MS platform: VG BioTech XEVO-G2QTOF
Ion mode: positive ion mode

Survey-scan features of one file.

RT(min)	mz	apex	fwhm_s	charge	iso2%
6.83	566.213	3.2e2	2	-	-
6.83	607.159	2.4e2	1	1	-
6.83	112.517	2.0e2	6	-	-
6.84	153.125	1.8e2	2	-	-
6.84	102.014	1.4e2	3	-	-
6.84	141.982	1.9e2	2	-	-
6.85	614.251	2.7e2	3	-	-
6.85	180.098	2.5e2	1	-	-
6.85	447.311	1.2e2	4	-	-
6.86	491.169	3.0e2	2	-	-
6.86	169.977	2.6e2	2	-	-
6.86	587.213	2.2e2	2	-	-
6.86	253.211	1.3e2	5	-	-
6.86	607.148	2.8e2	2	-	-
6.86	566.204	2.6e2	2	-	-
6.86	171.149	1.6e2	3	-	-
6.87	130.965	2.8e2	4	-	-
6.87	422.248	1.9e2	2	-	-
6.87	511.199	1.7e2	2	-	-
6.87	165.981	1.6e2	3	-	-
6.87	567.213	1.6e2	2	-	-
6.87	180.103	1.6e2	2	-	-
6.87	183.137	1.2e2	2	-	-
6.87	186.977	1.2e2	5	-	-
6.87	607.171	2.5e2	3	-	-
6.87	587.239	2.0e2	2	-	-
6.87	566.230	1.5e2	2	-	-
6.88	253.178	1.5e2	2	-	-
6.89	193.158	1.6e2	6	-	-
6.89	197.155	1.3e2	3	-	-
6.89	566.213	2.2e2	2	-	-
6.89	211.175	1.6e2	3	-	-
6.89	182.983	1.5e2	4	-	-
6.89	630.267	1.3e2	3	-	-
6.90	228.192	3.1e2	7	-	-
6.90	188.958	2.1e2	3	-	-
6.91	90.506	3.0e2	8	-	-
6.91	186.957	2.6e2	7	-	-
6.91	184.992	1.9e2	3	-	-
6.91	186.984	1.8e2	6	-	-
6.91	295.221	1.3e2	3	-	-
6.91	211.169	2.2e2	5	-	-
6.91	91.503	1.3e2	4	-	-
6.91	156.989	1.3e2	5	-	-
6.91	154.965	1.2e2	2	-	-
6.92	153.129	2.1e2	2	-	-
6.92	128.952	2.0e2	5	-	-
6.92	441.297	1.6e2	2	-	-
6.92	211.164	1.5e2	3	-	-
6.92	135.117	1.3e2	6	-	-
6.92	128.949	2.2e2	5	-	-
6.92	90.504	1.6e2	2	-	-
6.93	181.122	3.6e2	3	-	-
6.93	183.136	2.2e2	6	-	-
6.93	131.533	1.6e2	4	-	-
6.93	449.326	3.0e2	6	-	-
6.93	147.930	2.5e2	8	-	-
6.93	455.265	1.7e2	4	-	-
6.94	534.242	3.4e2	4	-	-
6.94	149.930	2.2e2	3	-	-
6.94	185.150	1.3e2	3	-	-
6.94	515.213	1.2e2	4	-	-
6.94	184.982	3.3e2	3	-	-
6.94	153.124	1.8e2	5	-	-
6.95	186.978	1.7e2	5	-	-
6.95	190.958	1.5e2	6	-	-
6.95	188.962	1.5e2	6	-	-
6.95	147.115	1.2e2	3	-	-
6.98	158.151	3.5e2	3	-	-
6.98	143.041	1.8e2	5	-	-
6.99	130.967	2.0e2	3	-	-
6.99	186.952	1.7e2	3	-	-
6.99	141.983	2.0e2	5	-	-
6.99	154.989	1.9e2	1	-	-
6.99	156.990	1.8e2	3	-	-
6.99	130.049	1.3e2	3	-	-
7.00	130.005	3.4e2	4	-	-
7.00	169.977	3.0e2	2	-	-
7.00	190.951	1.3e2	2	-	-
7.01	90.506	3.5e2	2	-	-
7.01	158.154	3.2e2	3	-	-
7.01	534.234	2.8e2	2	-	-
7.01	253.215	1.7e2	4	-	-
7.01	279.094	1.5e2	3	-	-
7.01	171.996	1.4e2	4	-	-
7.01	163.037	1.8e2	8	-	-
7.02	110.020	3.6e2	12	-	-
7.02	114.017	1.2e2	2	-	-
7.02	153.127	2.3e2	2	-	-
7.03	113.058	2.4e2	2	-	-
7.03	185.154	2.0e2	2	-	-
7.03	131.530	1.4e2	2	-	-
7.03	113.062	1.7e2	3	-	-
7.03	424.287	1.4e2	2	-	-
7.03	165.985	1.2e2	2	-	-
7.03	112.518	1.7e2	3	-	-
7.03	149.134	1.6e2	1	-	-
7.03	182.987	1.5e2	2	-	-
7.04	423.281	2.8e2	3	-	-
7.04	128.951	2.0e2	1	-	-
7.04	279.099	1.7e2	2	-	-
7.04	324.219	2.2e2	3	-	-
7.04	182.960	1.7e2	7	-	-
7.04	141.985	1.2e2	2	-	-
7.05	190.956	1.8e2	2	-	-
7.05	424.292	1.5e2	3	-	-
7.05	441.300	2.1e2	5	-	-
7.05	169.974	1.8e2	2	-	-
7.05	183.141	1.5e2	2	-	-
7.05	171.149	1.4e2	2	-	-
7.05	149.932	1.3e2	2	-	-
7.06	423.290	3.8e2	4	-	-
7.06	540.273	3.4e2	1	-	-
7.06	186.957	2.8e2	1	-	-
7.06	102.033	1.3e2	3	-	-
7.06	521.248	3.7e2	2	-	-
7.06	113.016	1.6e2	3	-	-
7.06	433.331	1.6e2	1	-	-
7.07	140.996	1.5e2	3	-	-
7.07	417.238	1.2e2	2	-	-
7.07	188.958	2.1e2	7	-	-
7.07	167.140	1.7e2	3	-	-
7.07	90.508	3.8e2	1	-	-
7.07	141.981	1.7e2	8	-	-
7.08	488.300	1.9e2	2	-	-
7.08	91.506	1.6e2	2	-	-
7.08	130.011	1.5e2	2	-	-
7.08	471.266	3.4e2	2	-	-
7.08	128.949	2.6e2	5	-	-
7.08	521.268	2.3e2	1	-	-
7.08	149.930	2.2e2	1	-	-
7.08	163.035	2.1e2	1	-	-
7.08	295.221	1.9e2	3	-	-
7.08	516.326	1.6e2	2	-	-
7.09	158.001	3.7e2	5	-	-
7.09	539.260	2.9e2	1	-	-
7.09	171.141	1.7e2	2	-	-
7.09	147.118	1.3e2	2	-	-
7.09	131.533	1.5e2	4	-	-
7.09	111.521	3.3e2	1	-	-
7.09	130.966	2.7e2	6	-	-
7.09	199.179	1.4e2	2	-	-
7.10	453.264	2.2e2	2	1	-
7.10	516.335	2.0e2	2	-	-
7.10	139.984	1.9e2	3	-	-
7.10	91.504	1.5e2	4	-	-
7.10	472.280	2.3e2	3	-	-
7.10	156.990	2.0e2	4	-	-
7.10	149.132	1.8e2	4	-	-
7.10	199.985	1.2e2	5	-	-
7.11	186.955	2.5e2	4	-	-
7.11	549.216	1.9e2	2	-	-
7.11	472.271	1.8e2	2	-	-
7.11	214.090	1.8e2	4	-	-
7.11	113.014	1.2e2	1	-	-
7.11	186.980	1.9e2	4	-	-
7.11	449.329	3.7e2	3	-	-
7.11	111.524	2.0e2	3	-	-
7.11	223.988	1.8e2	5	-	-
7.11	183.137	1.5e2	3	-	-
7.11	114.018	1.5e2	5	-	-
7.11	619.236	1.4e2	5	2	-
7.11	130.051	1.3e2	3	-	-
7.12	153.128	2.3e2	3	-	-
7.12	156.986	1.3e2	4	-	-
7.12	126.972	1.3e2	3	-	-
7.12	113.059	2.9e2	4	-	-
7.12	1181.569	1.3e2	2	-	-
7.15	190.960	1.7e2	10	-	-
7.16	186.976	1.8e2	4	-	-
7.16	111.518	1.7e2	5	-	-
7.16	195.996	1.4e2	6	-	-
7.17	211.164	1.5e2	3	-	-
7.17	158.984	1.4e2	1	-	-
7.17	140.994	2.0e2	3	-	-
7.17	182.965	1.4e2	3	-	-
7.18	169.976	3.1e2	1	-	-
7.18	253.219	1.6e2	2	-	-
7.18	112.518	2.6e2	2	-	-
7.18	158.005	2.3e2	2	-	-
7.18	91.503	1.6e2	1	-	-
7.18	130.011	1.8e2	3	-	-
7.18	589.217	1.3e2	1	-	-
7.19	185.151	1.9e2	2	-	-
7.19	171.995	1.8e2	1	-	-
7.19	113.015	2.0e2	5	-	-
7.19	253.215	1.7e2	1	-	-
7.19	113.018	2.1e2	7	-	-
7.19	165.983	1.6e2	3	-	-
7.19	529.186	1.4e2	3	-	-
7.19	182.959	1.2e2	3	-	-
7.20	158.001	3.2e2	4	-	-
7.20	167.142	2.9e2	2	1	-
7.20	147.932	2.5e2	7	-	-
7.20	529.197	1.5e2	2	-	-
7.20	295.229	1.2e2	2	-	-
7.20	199.169	2.3e2	4	-	-
7.20	149.929	1.6e2	1	-	-
7.20	154.990	1.3e2	2	-	-
7.21	293.208	1.5e2	1	-	-
